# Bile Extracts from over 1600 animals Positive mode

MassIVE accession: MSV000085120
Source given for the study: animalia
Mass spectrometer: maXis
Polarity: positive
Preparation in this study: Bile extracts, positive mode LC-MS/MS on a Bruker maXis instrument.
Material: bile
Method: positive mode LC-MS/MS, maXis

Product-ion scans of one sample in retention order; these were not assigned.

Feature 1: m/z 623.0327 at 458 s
strong (>30%): 184.075 477.990 540.007 558.020 623.034
medium (5-30%): 393.971 413.979 455.991 475.996 541.012

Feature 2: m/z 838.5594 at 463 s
strong (>30%): 184.074 655.488
medium (5-30%): 185.077 656.495 657.500 779.488 780.439 780.493 838.560
weak (<5%): 781.493

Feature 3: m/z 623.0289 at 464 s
strong (>30%): 184.074 477.996 540.006 623.031
medium (5-30%): 393.968 413.981 415.969 455.985 475.990 558.012

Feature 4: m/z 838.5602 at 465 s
strong (>30%): 184.074 655.489 779.479
medium (5-30%): 146.983 185.078 656.494 657.498 780.486 781.496 838.554

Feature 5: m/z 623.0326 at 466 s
strong (>30%): 184.075 477.992 540.004 623.031
medium (5-30%): 331.951 393.968 413.974 415.970 475.992 558.013

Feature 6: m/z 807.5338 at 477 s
strong (>30%): 184.074
medium (5-30%): 185.080 624.457 625.433 627.458 748.455 749.443 750.434
weak (<5%): 751.454

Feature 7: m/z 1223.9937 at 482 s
strong (>30%): 423.322 441.332
medium (5-30%): 424.326 442.338 464.349
weak (<5%): 425.330

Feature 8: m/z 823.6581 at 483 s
strong (>30%): 184.074 423.321
medium (5-30%): 146.985 424.324 441.330 442.339 639.495 640.494 763.485
weak (<5%): 185.079

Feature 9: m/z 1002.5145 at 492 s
strong (>30%): 184.075
medium (5-30%): 629.470 630.475 753.470 796.536 819.429 820.432 943.425 944.425 1002.526

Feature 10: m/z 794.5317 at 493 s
strong (>30%): 184.074 611.463 612.469 613.478 735.452
medium (5-30%): 146.983 615.490 736.460 737.461 794.524

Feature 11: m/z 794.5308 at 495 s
strong (>30%): 184.074 611.464 612.467 613.475 615.496 735.458
medium (5-30%): 146.982 736.457 737.474 794.531

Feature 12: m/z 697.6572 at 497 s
strong (>30%): 184.075 360.321
medium (5-30%): 361.325
weak (<5%): 362.327

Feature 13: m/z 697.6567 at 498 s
strong (>30%): 184.075 360.320 361.326
medium (5-30%): 362.333

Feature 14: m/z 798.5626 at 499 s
strong (>30%): 184.074
medium (5-30%): 146.983 611.463 612.467 613.469 615.493 616.498 739.486 740.486 798.563

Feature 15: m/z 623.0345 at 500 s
strong (>30%): 477.990 540.008 558.020 623.035
medium (5-30%): 184.071 331.956 393.973 415.968 455.986 475.990

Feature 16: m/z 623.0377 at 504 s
strong (>30%): 393.968 455.986 477.982 540.007 558.015
medium (5-30%): 184.074 331.947 415.973 475.993 540.995

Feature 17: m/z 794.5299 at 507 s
strong (>30%): 184.074 611.459 615.496
medium (5-30%): 146.985 612.465 613.477 735.456 736.457 739.491 794.528

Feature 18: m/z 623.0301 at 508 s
strong (>30%): 455.990 477.991 540.009 558.016 623.038
medium (5-30%): 329.950 393.967 413.978 415.970 475.997

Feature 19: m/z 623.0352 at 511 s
strong (>30%): 477.994 540.006 558.018 623.029
medium (5-30%): 393.970 413.977 415.974 455.985 475.989 541.013

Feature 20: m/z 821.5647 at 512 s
strong (>30%): 184.074
medium (5-30%): 146.982 185.079 570.512 637.482 638.486 641.512 642.498 694.521 765.506

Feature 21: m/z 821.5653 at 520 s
strong (>30%): 184.074 641.512
medium (5-30%): 146.983 637.468 638.486 639.496 642.520 694.512 753.590 765.497

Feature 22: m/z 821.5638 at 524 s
strong (>30%): 184.073 226.956
medium (5-30%): 146.985 485.353 637.470 639.496 641.514 694.506 753.588 761.470

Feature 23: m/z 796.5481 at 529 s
strong (>30%): 146.982 184.076 613.485 614.493 615.495 737.464 739.492
medium (5-30%): 614.452 738.484 796.537

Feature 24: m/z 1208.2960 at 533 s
strong (>30%): 1208.295
medium (5-30%): 158.966 226.950 239.095 300.055 355.053 355.083 488.866 753.591 799.565

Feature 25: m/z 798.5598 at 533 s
strong (>30%): 184.073
medium (5-30%): 146.981 613.475 614.478 615.494 616.488 737.477 738.495 739.481 740.491

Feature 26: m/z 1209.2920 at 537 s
strong (>30%): 226.952 1207.289 1209.294
medium (5-30%): 225.050 362.922 430.922 566.869 808.457 824.576 1207.136

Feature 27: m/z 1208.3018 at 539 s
strong (>30%): 226.951 1208.299
medium (5-30%): 158.966 216.919 239.096 243.940 270.982 299.062 796.535 799.502

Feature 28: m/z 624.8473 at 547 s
strong (>30%): 622.029
medium (5-30%): 158.966 200.955 216.928 226.952 477.990 540.008 558.018 623.032
weak (<5%): 475.991

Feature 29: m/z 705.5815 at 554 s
strong (>30%): 226.952 337.236 338.232
medium (5-30%): 158.968 181.080 184.076 200.946 227.958 362.935 702.621

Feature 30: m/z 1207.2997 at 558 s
strong (>30%): 226.951 239.092 355.076 1207.291
medium (5-30%): 226.053 299.049 300.064 356.073 360.035 430.091

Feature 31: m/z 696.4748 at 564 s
strong (>30%): 560.497 561.506
medium (5-30%): 216.921 226.950 560.364 562.509

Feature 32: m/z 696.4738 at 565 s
strong (>30%): 560.499 561.502
medium (5-30%): 158.964 200.948 216.924 218.920 226.952 561.439 562.495
weak (<5%): 560.345

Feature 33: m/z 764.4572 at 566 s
strong (>30%): 158.965 226.953
medium (5-30%): 135.002 200.948 216.925 218.916 327.224 362.882 560.500 561.516

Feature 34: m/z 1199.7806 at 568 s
strong (>30%): 1199.786
medium (5-30%): 239.100 299.059 355.064 362.925 429.086 1197.781
weak (<5%): 240.103 355.026 430.091

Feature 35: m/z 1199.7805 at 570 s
strong (>30%): 1199.785
medium (5-30%): 239.097 299.061
weak (<5%): 167.058 226.957 355.073 369.125 429.068 431.077 1197.756

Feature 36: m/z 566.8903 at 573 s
strong (>30%): 158.967 226.951
medium (5-30%): 156.987 227.953 262.250 294.937 311.297 339.338 563.506 564.621

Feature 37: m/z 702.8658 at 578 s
strong (>30%): 158.965 226.951
medium (5-30%): 184.075 200.954 216.928 227.954 337.237 362.924
weak (<5%): 134.995 337.213

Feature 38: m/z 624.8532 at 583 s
strong (>30%): 226.952 622.026
medium (5-30%): 158.961 216.924 218.915 311.290 340.361 540.009 621.940 623.022

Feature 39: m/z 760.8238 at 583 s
strong (>30%): 216.923 226.954
medium (5-30%): 158.967 200.950 218.912 352.901 354.881 362.932 420.885 422.871

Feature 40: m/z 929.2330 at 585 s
strong (>30%): 226.953 929.222
medium (5-30%): 158.960 200.959 216.923 352.907 354.882 362.927 394.874 420.891

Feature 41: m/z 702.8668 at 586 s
strong (>30%): 226.953
medium (5-30%): 158.966 184.076 216.934 227.959 362.930
weak (<5%): 200.946 335.214

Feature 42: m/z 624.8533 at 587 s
strong (>30%): 216.923 226.952 622.028
medium (5-30%): 158.966 200.954 216.891 340.363 478.000 540.012 623.044

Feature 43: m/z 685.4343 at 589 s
strong (>30%): 685.435

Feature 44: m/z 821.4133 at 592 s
strong (>30%): 685.432 686.443
medium (5-30%): 216.922 226.953 687.443

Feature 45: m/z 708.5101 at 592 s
strong (>30%): 495.260 551.323 607.394 663.454
medium (5-30%): 200.949 226.949 439.199 496.257 552.309 608.382

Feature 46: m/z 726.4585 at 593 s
strong (>30%): 685.433 686.437
medium (5-30%): 687.441

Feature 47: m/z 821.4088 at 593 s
strong (>30%): 685.432 686.433
medium (5-30%): 146.984 158.962 200.952 216.920 218.922 226.956 685.225 687.448

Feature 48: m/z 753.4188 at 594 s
strong (>30%): 216.925 685.434 686.444
medium (5-30%): 135.001 158.968 218.919 226.944 687.409 687.451 711.364

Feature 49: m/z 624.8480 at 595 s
strong (>30%): 226.952 622.030
medium (5-30%): 158.964 200.950 216.921 455.985 477.982 540.004 623.004 623.030

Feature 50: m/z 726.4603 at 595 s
strong (>30%): 685.432 686.434
medium (5-30%): 588.527 687.436

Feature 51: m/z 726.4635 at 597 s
strong (>30%): 685.434 686.438
medium (5-30%): 588.532 687.442
weak (<5%): 589.532

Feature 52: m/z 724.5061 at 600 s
strong (>30%): 685.431
medium (5-30%): 226.953 588.532 685.319 686.442
weak (<5%): 216.924 687.441

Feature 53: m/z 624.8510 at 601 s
strong (>30%): 158.966 226.948 622.030
medium (5-30%): 200.952 216.920 218.922 540.003 558.015 622.990 623.034

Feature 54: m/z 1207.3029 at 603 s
strong (>30%): 167.058 226.950 239.097 299.060 355.062 1207.308
medium (5-30%): 240.099 360.029 430.902 498.905

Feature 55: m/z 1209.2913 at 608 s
strong (>30%): 226.949 1207.288 1209.284
medium (5-30%): 167.055 295.101 299.059 355.074 356.067 429.095 1207.111

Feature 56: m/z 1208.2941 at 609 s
strong (>30%): 1208.300
medium (5-30%): 225.039 226.954 239.095 240.098 241.089 299.061 300.063 355.059 356.064

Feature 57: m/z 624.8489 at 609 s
strong (>30%): 216.923 226.951 622.027
medium (5-30%): 158.966 200.955 218.914 228.952 477.983 539.999 623.028

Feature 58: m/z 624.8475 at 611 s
strong (>30%): 622.029
medium (5-30%): 158.966 200.946 216.921 226.954 340.363 477.984 539.998 621.928 623.033

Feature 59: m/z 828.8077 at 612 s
strong (>30%): 216.923 226.954
medium (5-30%): 158.967 200.955 218.922 270.980 294.935 352.890 362.924 420.882

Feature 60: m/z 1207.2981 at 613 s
strong (>30%): 226.953 239.095 1207.304
medium (5-30%): 167.053 240.099 299.052 355.074 357.070 362.907 429.093

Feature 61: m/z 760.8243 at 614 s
strong (>30%): 158.967 216.922 226.951
medium (5-30%): 184.071 200.947 218.918 352.878 352.899 353.913 420.885

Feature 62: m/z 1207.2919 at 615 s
strong (>30%): 226.953 239.097 299.064 355.067 430.912 1207.304
medium (5-30%): 301.058 356.071 359.027 429.069

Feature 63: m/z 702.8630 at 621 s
strong (>30%): 226.952
medium (5-30%): 158.965 184.076 362.929
weak (<5%): 228.954

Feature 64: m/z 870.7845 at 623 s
strong (>30%): 226.952
medium (5-30%): 158.965 200.957 216.928 243.937 270.975 336.926 362.916 396.915 430.908

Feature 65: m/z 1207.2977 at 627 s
strong (>30%): 299.060 1207.292
medium (5-30%): 226.949 239.094 300.063 355.066 356.076 359.032 429.086 430.906

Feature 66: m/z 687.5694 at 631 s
strong (>30%): 319.226 685.439 687.561
medium (5-30%): 158.964 200.955 226.959 320.207 320.236 617.510 685.336

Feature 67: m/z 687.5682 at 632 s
strong (>30%): 319.221 685.443 687.574
medium (5-30%): 158.962 216.923 226.950 317.213 319.169 320.227 617.505

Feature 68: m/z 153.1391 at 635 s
strong (>30%): 153.141
medium (5-30%): 96.087 111.096 122.090 125.111

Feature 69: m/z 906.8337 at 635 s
strong (>30%): 226.952 362.929
medium (5-30%): 158.967 216.925 227.960 294.933 363.934 430.911 498.911 566.891

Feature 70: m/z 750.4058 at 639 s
strong (>30%): 709.378 710.388 711.381
medium (5-30%): 226.955 616.563 712.383

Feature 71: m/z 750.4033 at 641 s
strong (>30%): 709.381 710.384 711.377
medium (5-30%): 226.953 616.558 712.380
weak (<5%): 710.220

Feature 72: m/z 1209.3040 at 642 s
strong (>30%): 226.952 430.912 1207.296 1209.292
medium (5-30%): 158.966 239.089 355.070 356.070 359.024 1207.106

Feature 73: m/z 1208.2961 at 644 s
strong (>30%): 226.953 239.097 355.068 1208.304
medium (5-30%): 299.065 300.067 362.927 430.082 430.919 498.900

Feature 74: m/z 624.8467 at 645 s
strong (>30%): 622.030
medium (5-30%): 158.965 200.950 216.925 218.910 226.953 475.997 540.003 621.946 623.035

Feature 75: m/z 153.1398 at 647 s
strong (>30%): 153.140
medium (5-30%): 96.089 111.096 116.062
weak (<5%): 98.086

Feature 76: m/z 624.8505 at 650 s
strong (>30%): 226.951 622.027
medium (5-30%): 158.965 200.956 216.920 218.922 393.945 477.992 540.010 623.031

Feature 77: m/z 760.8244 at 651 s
strong (>30%): 216.924 226.955
medium (5-30%): 158.967 200.955 218.922 294.929 336.890 336.917 352.888 420.879

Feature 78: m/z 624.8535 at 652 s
strong (>30%): 216.923 622.032
medium (5-30%): 158.964 226.949 311.295 351.964 415.969 540.011 621.885 623.026

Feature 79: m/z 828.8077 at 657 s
strong (>30%): 216.923 226.954 352.897
medium (5-30%): 158.967 200.946 218.914 226.920 270.965 362.916 488.861

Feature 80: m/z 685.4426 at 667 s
strong (>30%): 226.952 317.210 619.519
medium (5-30%): 176.054 216.827 243.951 317.159 318.214 387.896 682.609

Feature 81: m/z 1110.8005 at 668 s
strong (>30%): 226.953 362.924 430.912 498.895
medium (5-30%): 294.943 431.909 566.872 566.900 702.854 770.849

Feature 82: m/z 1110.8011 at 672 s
strong (>30%): 226.951 362.924 430.912 566.892
medium (5-30%): 294.936 498.873 498.915 634.840 634.879 702.849

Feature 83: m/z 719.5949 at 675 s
strong (>30%): 226.952 351.249 719.588
medium (5-30%): 158.963 243.941 312.053 349.213 349.241 352.252 717.577

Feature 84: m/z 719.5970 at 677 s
strong (>30%): 226.950 351.246 719.598
medium (5-30%): 243.938 311.918 312.036 349.230 352.243 379.923 717.578

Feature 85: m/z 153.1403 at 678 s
strong (>30%): 153.140
medium (5-30%): 96.080
weak (<5%): 98.040 111.088 112.099 125.105

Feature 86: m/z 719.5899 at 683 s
strong (>30%): 351.247 719.594
medium (5-30%): 158.962 226.950 243.941 352.250
weak (<5%): 349.231 717.581

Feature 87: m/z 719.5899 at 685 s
strong (>30%): 351.249 719.591
medium (5-30%): 226.951 352.252
weak (<5%): 349.233 353.257

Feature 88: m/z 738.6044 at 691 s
strong (>30%): 226.953 670.615 671.613
medium (5-30%): 158.965 260.946 362.931 671.540 672.627 673.618 674.592

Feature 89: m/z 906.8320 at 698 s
strong (>30%): 226.951 362.925 430.912
medium (5-30%): 158.967 294.939 431.914 498.901 566.891
weak (<5%): 227.950 363.914

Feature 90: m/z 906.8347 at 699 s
strong (>30%): 226.952 430.912
medium (5-30%): 158.967 294.937 362.927 498.904

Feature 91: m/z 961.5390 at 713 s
strong (>30%): 158.965 226.952
medium (5-30%): 158.929 294.940 687.572
weak (<5%): 690.580

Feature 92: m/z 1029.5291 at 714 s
strong (>30%): 226.951
medium (5-30%): 158.931 158.968 227.961 294.940
weak (<5%): 687.577 688.581

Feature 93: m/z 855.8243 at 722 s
strong (>30%): 226.951
medium (5-30%): 158.963 176.071 243.942 294.936 311.931 336.931 362.919 430.918 447.903

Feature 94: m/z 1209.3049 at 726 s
strong (>30%): 226.952 1207.292 1209.311
medium (5-30%): 158.965 294.944 355.070 356.066 362.920 430.907 498.896

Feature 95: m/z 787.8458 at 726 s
strong (>30%): 226.952
medium (5-30%): 158.970 184.076 243.947 244.983 294.941 310.925 362.927 430.924 447.893

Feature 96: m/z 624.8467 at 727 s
strong (>30%): 226.952 622.026
medium (5-30%): 158.966 200.950 216.925 218.920 393.974 540.010 621.910 623.046

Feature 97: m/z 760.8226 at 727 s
strong (>30%): 216.921 226.951
medium (5-30%): 200.949 218.922 243.941 270.979 321.241 336.914 352.897 420.884

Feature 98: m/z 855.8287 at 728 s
strong (>30%): 226.954
medium (5-30%): 158.967 227.949 242.942 243.942 294.932 362.919 379.905 430.918 447.912

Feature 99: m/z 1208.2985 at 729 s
strong (>30%): 1208.286
medium (5-30%): 158.964 226.947 362.928 430.912
weak (<5%): 294.941 299.059 404.918 429.088 498.899

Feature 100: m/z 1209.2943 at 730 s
strong (>30%): 1207.297 1209.297
medium (5-30%): 226.954
weak (<5%): 158.966 294.939 362.918 430.915 447.911 566.887

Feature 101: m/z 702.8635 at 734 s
strong (>30%): 226.952
medium (5-30%): 158.966 184.074 362.921
weak (<5%): 294.939 430.910

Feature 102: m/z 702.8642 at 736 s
strong (>30%): 184.074 226.952
medium (5-30%): 158.965 294.936 362.927 430.913

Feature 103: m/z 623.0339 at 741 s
strong (>30%): 477.985 540.006 558.008 623.032
medium (5-30%): 351.965 393.974 413.982 455.992 475.996 540.987

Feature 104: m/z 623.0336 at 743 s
strong (>30%): 477.992 540.006 558.016 623.028
medium (5-30%): 331.953 393.967 415.974 455.986 475.996 541.005

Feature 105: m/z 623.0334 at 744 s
strong (>30%): 477.989 540.004 558.017 623.034
medium (5-30%): 393.971 413.960 415.971 455.983 475.987 541.014

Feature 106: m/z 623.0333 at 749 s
strong (>30%): 477.991 540.007 558.018 623.030
medium (5-30%): 393.968 413.978 415.970 455.987 475.993 541.008

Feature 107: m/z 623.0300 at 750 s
strong (>30%): 477.988 540.004 558.017 623.032
medium (5-30%): 289.945 393.968 413.975 415.971 455.988 475.992

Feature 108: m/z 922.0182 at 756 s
strong (>30%): 301.139 922.026
medium (5-30%): 148.010 301.107 302.144 605.666 622.036 635.083 766.960 789.968

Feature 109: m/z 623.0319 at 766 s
strong (>30%): 477.988 540.005 558.016 623.032
medium (5-30%): 393.968 413.977 415.975 455.987 475.995 541.009

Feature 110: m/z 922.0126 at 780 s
strong (>30%): 922.015
medium (5-30%): 301.143 622.027 644.002
weak (<5%): 300.970 303.142

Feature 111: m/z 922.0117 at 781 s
strong (>30%): 922.017
medium (5-30%): 301.140
weak (<5%): 302.136 302.161 382.860 636.427 791.007

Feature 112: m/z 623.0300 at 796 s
strong (>30%): 477.990 540.005 558.016 623.031
medium (5-30%): 393.968 413.977 415.972 455.984 475.995 541.010

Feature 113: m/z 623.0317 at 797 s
strong (>30%): 477.988 540.007 558.015 623.033
medium (5-30%): 331.954 393.970 413.976 415.972 455.985 475.992

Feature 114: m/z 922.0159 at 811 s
strong (>30%): 922.013
medium (5-30%): 301.147
weak (<5%): 522.850 654.823 677.987

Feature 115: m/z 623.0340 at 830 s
strong (>30%): 477.989 540.006 558.016 623.033
medium (5-30%): 393.970 413.974 415.973 455.985 475.993 541.009

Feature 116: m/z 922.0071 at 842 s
strong (>30%): 922.005
medium (5-30%): 301.145
weak (<5%): 301.086 789.988
